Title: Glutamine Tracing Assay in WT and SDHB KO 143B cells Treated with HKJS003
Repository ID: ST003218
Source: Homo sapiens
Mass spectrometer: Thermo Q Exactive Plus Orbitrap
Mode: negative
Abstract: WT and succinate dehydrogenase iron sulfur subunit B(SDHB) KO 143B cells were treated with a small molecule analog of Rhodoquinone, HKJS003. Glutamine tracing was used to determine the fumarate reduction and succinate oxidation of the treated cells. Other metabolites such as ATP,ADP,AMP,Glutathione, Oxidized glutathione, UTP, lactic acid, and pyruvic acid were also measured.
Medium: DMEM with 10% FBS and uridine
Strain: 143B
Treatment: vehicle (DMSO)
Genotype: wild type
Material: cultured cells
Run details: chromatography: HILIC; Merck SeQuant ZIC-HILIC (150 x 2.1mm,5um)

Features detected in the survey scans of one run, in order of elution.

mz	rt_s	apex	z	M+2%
183.010	8	6.3e4	-	-
117.019	9	1.6e5	-	-
219.175	9	5.8e4	-	-
137.966	9	5.5e4	-	-
162.959	11	5.8e4	-	-
219.007	12	5.5e4	-	-
149.082	14	7.1e4	-	-
176.093	14	6.5e4	-	-
92.013	14	6.2e4	-	-
83.032	14	6.2e4	-	-
139.061	14	6.2e4	-	-
93.027	14	6.0e4	-	-
214.109	14	5.8e4	-	-
117.019	15	2.4e5	-	-
84.019	15	1.3e5	-	-
248.973	15	1.1e5	-	-
119.035	15	1.0e5	-	-
143.036	15	1.0e5	-	-
218.068	15	9.3e4	-	-
144.019	15	8.9e4	-	-
131.043	15	8.5e4	-	-
85.003	15	8.0e4	-	-
187.073	15	7.9e4	-	-
215.093	15	7.8e4	-	-
123.030	15	7.7e4	-	-
119.048	15	7.3e4	-	-
222.078	15	6.6e4	-	-
148.070	15	6.5e4	-	-
121.003	15	6.2e4	-	-
111.008	15	6.0e4	-	-
101.982	15	5.9e4	-	-
103.034	15	5.7e4	-	-
160.070	17	7.6e4	-	-
167.045	17	5.6e4	-	-
216.052	18	5.7e4	-	-
180.033	18	5.6e4	-	-
135.011	21	6.2e4	-	-
325.168	21	6.1e4	-	-
94.003	22	3.7e5	-	-
115.014	22	2.2e5	-	-
